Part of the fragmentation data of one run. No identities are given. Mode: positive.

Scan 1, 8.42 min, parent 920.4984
72.0510/50.0
169.1067/50.0
201.8916/50.0
203.8613/50.0
213.7978/50.0
220.2802/50.0
251.3177/100.0
257.8045/100.0
482.2624/100.0
860.7253/100.0

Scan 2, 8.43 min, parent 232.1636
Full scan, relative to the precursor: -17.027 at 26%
58.0651/18.4
70.0655/18.4
72.0855/18.4
84.0843/18.4
85.0315/100.0
95.0863/18.4
98.9747/9.6
116.0802/18.4
126.0629/18.4
193.1950/18.4

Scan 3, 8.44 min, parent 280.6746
57.0713/35.3
60.0468/44.5
70.0667/26.9
84.0830/52.1
115.0920/26.9
127.0875/26.9
136.0654/44.5
149.0290/100.0
150.0326/73.1
151.0344/49.6

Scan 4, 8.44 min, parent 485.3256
97.0298/100.0
97.9039/50.0
109.9949/50.0
122.0729/76.2
133.9946/50.0
177.8651/50.0
206.0683/50.0
262.0640/50.0
282.7386/50.0
364.0147/76.2

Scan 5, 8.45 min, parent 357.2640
70.0654/20.3
72.0831/34.7
84.0816/22.9
124.0809/9.3
142.0894/26.6
170.0910/17.3
229.1571/22.5
242.1564/10.0
298.1931/9.3
357.2675/100.0

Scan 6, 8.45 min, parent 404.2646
70.0666/16.0
72.0855/16.0
84.0816/24.0
97.0297/16.0
112.0546/100.0
129.1122/24.0
146.9857/16.0
184.0848/16.0
206.0641/16.0
259.1959/32.0

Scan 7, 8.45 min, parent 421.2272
72.0914/66.7
112.1186/66.7
137.0885/33.3
154.1923/33.3
158.0890/33.3
171.9288/33.3
215.8676/66.7
282.8495/66.7
347.1320/66.7
376.2758/100.0

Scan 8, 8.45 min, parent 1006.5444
73.0552/25.9
109.9256/25.9
175.9956/13.0
177.2245/13.0
178.8315/13.0
244.2297/25.9
633.9521/25.9
957.5450/25.9
998.4294/25.9
1006.5367/100.0

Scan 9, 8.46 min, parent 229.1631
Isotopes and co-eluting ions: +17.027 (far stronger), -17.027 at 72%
70.0700/100.0
84.0840/60.4
98.0664/20.8
99.0290/20.8
100.1074/20.8
129.9133/39.6
146.9275/39.6
166.8130/39.6
183.1551/79.2
196.0786/39.6

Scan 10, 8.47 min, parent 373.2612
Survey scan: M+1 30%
70.0676/10.8
84.0840/10.8
88.0776/36.3
100.0835/32.0
123.0590/10.8
129.1040/19.0
158.0816/13.9
245.1570/10.8
343.2410/53.7
373.2579/100.0

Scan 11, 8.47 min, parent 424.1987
46.0672/39.6
70.0665/60.4
85.0313/39.6
97.0309/39.6
100.0793/100.0
112.0842/39.6
114.0102/39.6
120.8583/39.6
206.0638/60.4
259.0507/60.4

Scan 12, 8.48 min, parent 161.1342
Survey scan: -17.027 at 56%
42.0368/1.3
55.0561/1.6
56.0501/5.8
67.0551/2.4
70.0665/2.2
72.0818/83.3
84.0828/100.0
98.0984/4.4

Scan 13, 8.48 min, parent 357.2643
70.0665/15.0
72.0818/25.3
84.0815/23.7
124.0791/10.2
142.0909/20.2
152.0755/4.4
170.0815/6.6
229.1610/20.4
242.1582/8.5
357.2616/100.0

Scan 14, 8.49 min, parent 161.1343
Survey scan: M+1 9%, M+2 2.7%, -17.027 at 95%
56.0523/1.6
67.0552/1.6
70.0666/1.2
72.0831/100.0
84.0829/65.3
98.1027/1.2
144.1067/2.0

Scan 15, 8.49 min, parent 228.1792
44.0439/6.2
45.0579/6.2
52.9832/6.2
55.0562/6.2
56.0481/6.2
60.0587/6.2
70.0689/18.6
72.0842/100.0
84.0829/48.1
138.1055/18.6

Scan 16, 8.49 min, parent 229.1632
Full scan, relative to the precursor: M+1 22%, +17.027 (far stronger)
59.0727/33.3
69.0165/33.3
70.0642/100.0
82.0693/33.3
84.0854/33.3
95.0629/33.3
96.0961/33.3
111.8731/33.3
146.9209/33.3
183.1592/66.7

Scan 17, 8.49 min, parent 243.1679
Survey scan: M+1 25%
56.0513/33.3
58.0703/33.3
59.0695/33.3
70.0677/100.0
84.0842/100.0
110.0729/66.7
129.1058/66.7
171.0178/66.7
183.1611/66.7
228.1837/66.7

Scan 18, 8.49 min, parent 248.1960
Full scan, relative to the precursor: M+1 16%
72.0807/50.0
84.0816/50.0
85.0340/50.0
100.0780/100.0
101.0844/50.0
117.1074/50.0
118.1102/50.0
119.1097/75.0
132.0591/50.0
136.0668/50.0

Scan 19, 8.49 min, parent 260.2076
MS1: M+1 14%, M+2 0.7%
41.0441/1.8
42.0350/1.8
72.0496/7.1
84.0803/75.3
98.9760/35.5
100.0766/100.0
129.1409/3.6
136.9403/5.4
144.1067/46.0
171.1557/8.9

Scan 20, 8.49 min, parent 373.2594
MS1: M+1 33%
84.0829/29.7
88.0725/11.9
98.9788/17.8
100.0808/29.7
136.0668/11.9
158.0871/11.9
245.1661/11.9
314.1785/17.8
343.2492/29.7
373.2584/100.0

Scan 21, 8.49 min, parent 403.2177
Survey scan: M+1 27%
70.0701/9.2
125.9870/18.4
156.1564/18.4
187.1136/18.4
258.1944/100.0
296.1144/18.4
332.1419/90.1
343.2440/18.4
373.2476/18.4
403.2230/45.9

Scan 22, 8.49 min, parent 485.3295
70.0642/20.1
80.9489/20.1
131.9202/20.1
136.0668/20.1
258.1854/40.2
351.2550/40.2
403.2145/40.2
425.0021/40.2
468.2968/40.2
485.3309/100.0

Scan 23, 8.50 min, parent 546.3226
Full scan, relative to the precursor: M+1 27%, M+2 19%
102.9609/50.0
242.1388/50.0
296.9590/50.0
343.1815/50.0
350.1364/50.0
368.1848/50.0
376.2047/50.0
380.0744/50.0
400.1838/50.0
485.3309/100.0

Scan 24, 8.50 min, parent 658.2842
76.0167/50.0
102.0531/50.0
137.9156/50.0
168.0643/50.0
172.9437/50.0
198.2356/50.0
204.0917/50.0
210.7812/50.0
231.9910/50.0
546.3327/100.0

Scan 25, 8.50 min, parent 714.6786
72.0819/66.7
86.1039/33.3
94.9396/66.7
104.0662/66.7
118.9088/33.3
129.1010/33.3
185.0967/66.7
201.1351/100.0
229.1315/66.7
582.9078/66.7

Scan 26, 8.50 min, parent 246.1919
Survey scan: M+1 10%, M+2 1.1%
58.0660/22.2
60.0815/7.0
82.0667/4.9
84.0828/11.6
85.0534/3.6
100.0794/100.0
117.1058/70.7
118.0888/6.5
128.0746/3.9
246.1902/14.2

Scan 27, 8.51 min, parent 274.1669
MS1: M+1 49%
58.0649/20.9
60.0467/52.2
84.0815/64.9
100.0794/100.0
112.0872/15.7
117.1073/80.6
128.0714/15.7
129.1440/15.7
180.9840/15.7
246.1880/36.6

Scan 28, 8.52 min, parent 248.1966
58.0682/33.9
72.0830/27.6
84.0815/40.2
100.0765/100.0
101.0815/56.7
102.0815/30.7
117.1042/58.3
118.1101/56.7
119.1081/30.7
136.0667/48.0

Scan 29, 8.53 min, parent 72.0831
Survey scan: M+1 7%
40.9290/42.8
41.0459/42.8
43.0267/50.0
44.4347/50.0
48.0298/50.0
49.2836/50.0
56.0502/100.0
66.1091/50.0
66.3401/50.0
72.0855/100.0

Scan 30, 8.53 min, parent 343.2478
54.0152/33.3
70.0572/33.3
70.9872/33.3
83.9644/33.3
84.0687/33.3
98.8782/33.3
123.0592/66.7
128.0763/66.7
240.9615/66.7
343.2519/100.0

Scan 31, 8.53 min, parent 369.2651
58.0639/13.7
69.9431/9.1
70.0666/9.1
84.0868/22.8
103.0266/9.1
128.1097/9.1
144.1068/9.1
168.1008/9.1
241.1688/13.7
369.2617/100.0

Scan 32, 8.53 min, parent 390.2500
72.0843/100.0
74.0967/100.0
86.0987/100.0
110.0479/50.0
113.8424/100.0
122.8924/50.0
276.9199/100.0
302.1546/100.0
373.2286/100.0
390.2490/100.0

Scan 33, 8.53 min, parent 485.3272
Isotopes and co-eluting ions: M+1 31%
70.0689/8.7
72.0831/8.7
93.9494/8.7
97.0283/8.7
112.9654/8.7
122.0774/13.0
256.1391/8.7
305.0416/8.7
357.2701/8.7
485.3248/100.0

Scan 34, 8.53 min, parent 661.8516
70.0701/40.0
72.0831/40.0
84.0468/100.0
86.0987/60.0
104.0562/40.0
129.1010/40.0
206.8152/40.0
286.2156/40.0
321.7264/40.0
479.9465/40.0

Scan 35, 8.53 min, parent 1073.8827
188.1859/25.0
205.8442/25.0
216.9405/25.0
232.0938/25.0
254.7330/25.0
278.3483/50.0
300.1255/25.0
302.0789/50.0
306.9198/25.0
1073.8735/100.0

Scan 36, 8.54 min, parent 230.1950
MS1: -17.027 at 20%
70.0689/26.5
72.0831/13.2
81.0602/13.2
82.0706/26.5
84.0816/53.0
85.1001/13.2
88.9796/13.2
98.1013/13.2
100.0808/26.5
142.0944/100.0

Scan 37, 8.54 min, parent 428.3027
43.0193/2.5
70.0654/5.0
84.0829/5.0
97.0311/7.5
136.0668/100.0
232.0895/5.0
330.0783/5.0
348.0857/19.6
399.9225/5.0
428.2999/12.5

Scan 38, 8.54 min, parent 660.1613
70.0666/100.0
72.0843/100.0
84.0829/50.0
86.0974/50.0
102.0560/100.0
110.0729/50.0
129.1026/50.0
136.0668/75.0
149.0785/50.0
187.1501/50.0

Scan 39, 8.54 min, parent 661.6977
70.0666/100.0
84.0868/50.0
86.1000/25.0
104.0547/50.0
120.9682/25.0
138.1188/25.0
144.9549/25.0
155.1080/25.0
242.1563/50.0
316.3845/50.0

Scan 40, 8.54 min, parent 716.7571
84.0442/100.0
127.1222/50.0
129.1074/50.0
134.1588/50.0
215.1496/100.0
243.0845/100.0
260.1334/100.0
298.8608/100.0
531.0710/100.0
713.5467/100.0

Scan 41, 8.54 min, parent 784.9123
149.1352/50.0
183.9742/50.0
184.1172/50.0
188.1474/50.0
189.0931/50.0
380.4171/100.0
595.6190/100.0
692.3866/100.0
716.6773/100.0
729.3060/100.0

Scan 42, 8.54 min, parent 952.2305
221.9850/66.7
343.8771/66.7
716.3049/66.7
716.5757/66.7
716.7488/66.7
717.0084/100.0
768.1812/66.7
874.1010/66.7
917.3448/66.7
949.3172/66.7

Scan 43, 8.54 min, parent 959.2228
278.2967/7.1
280.6956/7.1
442.2945/7.1
460.2029/7.1
623.1212/7.1
764.9672/7.1
952.5589/100.0
952.6847/17.7
952.8929/10.6
959.2198/10.6

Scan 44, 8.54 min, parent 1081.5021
172.8569/50.0
321.7012/50.0
374.8622/50.0
382.0251/50.0
750.9533/50.0
888.9052/50.0
952.3420/50.0
952.4548/100.0
959.1198/75.0
959.3243/75.0

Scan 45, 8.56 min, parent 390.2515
72.0807/87.9
74.0980/54.5
129.1410/42.4
153.0583/54.5
173.1047/42.4
240.9507/42.4
276.9247/54.5
302.1498/54.5
319.1630/54.5
373.2234/100.0

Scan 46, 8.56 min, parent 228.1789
43.9153/100.0
53.0405/50.0
54.0473/50.0
55.9135/50.0
70.0690/100.0
76.0107/100.0
84.0855/100.0
125.8909/100.0
145.0142/100.0
169.9719/100.0

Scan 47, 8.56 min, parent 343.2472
58.0672/31.7
70.0678/42.2
84.0816/52.8
100.0795/42.2
128.0732/52.8
129.1107/21.1
138.0577/21.1
156.0652/31.7
240.2466/31.7
343.2469/100.0

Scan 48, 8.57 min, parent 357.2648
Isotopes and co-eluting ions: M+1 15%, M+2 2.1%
70.0654/11.3
72.0819/18.0
84.0816/15.8
124.0794/7.0
142.0894/18.5
170.0855/5.3
229.1635/18.1
242.1564/9.5
298.1883/5.3
357.2650/100.0

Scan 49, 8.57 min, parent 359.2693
61.9555/12.8
70.0654/19.2
72.0831/19.2
84.0803/25.5
142.0894/19.2
184.0810/35.3
185.0834/43.2
229.1614/19.2
357.2623/100.0
359.2654/81.8

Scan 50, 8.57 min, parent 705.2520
75.9384/66.7
104.0548/100.0
136.0800/66.7
136.8697/33.3
141.0761/33.3
142.0191/33.3
152.8689/33.3
439.2674/66.7
450.2870/66.7
695.0038/66.7

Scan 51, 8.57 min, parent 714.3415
56.0513/34.7
70.0701/52.1
72.0831/100.0
84.0468/52.1
86.0975/69.4
102.0560/69.4
104.0548/52.1
110.0730/34.7
260.1222/69.4
546.3265/52.1

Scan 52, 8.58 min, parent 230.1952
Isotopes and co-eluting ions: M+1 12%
44.0524/4.0
55.0594/4.0
70.0655/8.1
71.0500/4.0
82.0656/16.5
84.0830/68.7
98.1014/21.3
100.0781/10.2
142.0895/100.0
144.1069/8.1

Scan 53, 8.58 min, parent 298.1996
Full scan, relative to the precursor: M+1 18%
136.0670/15.2
136.9339/8.6
148.0903/5.3
165.0971/8.0
166.1027/22.2
178.0994/23.5
193.1149/100.0
194.1024/10.4
195.1297/9.0
239.1219/85.6

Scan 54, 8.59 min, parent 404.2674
72.0867/13.8
85.8695/13.8
97.0312/13.8
112.0532/100.0
146.9841/13.8
193.1149/21.1
239.1328/21.1
259.1916/27.6
333.1908/21.1
387.2430/27.6

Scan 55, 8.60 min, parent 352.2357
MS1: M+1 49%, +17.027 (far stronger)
46.0682/69.2
74.0979/69.2
84.0816/42.3
184.0828/96.1
186.0252/76.9
214.0255/42.3
223.0164/42.3
243.0516/73.1
334.1864/88.5
352.2328/100.0

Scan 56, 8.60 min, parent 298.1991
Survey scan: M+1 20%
122.0883/4.6
136.0652/10.0
136.9354/8.5
165.0951/8.4
166.1024/28.4
178.1030/20.9
193.1146/89.6
194.0963/12.5
195.1255/7.6
239.1260/100.0

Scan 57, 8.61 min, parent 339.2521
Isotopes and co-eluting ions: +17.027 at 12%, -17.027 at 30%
54.9561/18.4
84.0816/18.4
86.1000/27.6
89.1082/18.4
184.0809/94.7
193.1127/36.8
239.1173/27.6
256.1008/27.6
262.9585/27.6
339.2538/100.0

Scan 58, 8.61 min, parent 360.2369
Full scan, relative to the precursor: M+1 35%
85.0288/50.0
129.1457/50.0
146.8136/25.0
184.0809/50.0
185.0795/75.0
186.0827/100.0
272.1370/50.0
287.0936/50.0
325.1992/50.0
343.1998/50.0

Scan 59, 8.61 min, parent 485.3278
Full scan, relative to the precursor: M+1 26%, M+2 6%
70.0666/1.5
72.0831/2.1
142.0894/1.2
152.0740/1.5
280.1754/1.5
339.2512/5.5
357.2727/2.8
426.2460/4.4
468.2938/1.5
485.3278/100.0

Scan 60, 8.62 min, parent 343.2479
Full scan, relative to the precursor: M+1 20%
58.0661/38.9
70.0678/19.0
84.0829/32.7
100.0767/43.8
128.0732/74.8
156.0688/26.7
172.9476/12.5
215.1436/17.8
240.2402/8.4
343.2469/100.0

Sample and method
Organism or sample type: Homo sapiens
Mass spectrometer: ABI Sciex 6600 TripleTOF
Preparation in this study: Cells extracted with acetonitrile:methanol:water 2:2:1 with labeled internal standards, homogenized, sonicated, dried, reconstituted in 50% acetonitrile; HILIC (BEH Amide) UPLC with TripleTOF 6600 IDA, positive mode.
Material: breast cancer cells
Strain: MCF-7
Genotype: wild type
This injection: chromatography: Reversed phase; ACQUITY UPLC BEH Amide (100 x 2.1mm,1.7um)
Study: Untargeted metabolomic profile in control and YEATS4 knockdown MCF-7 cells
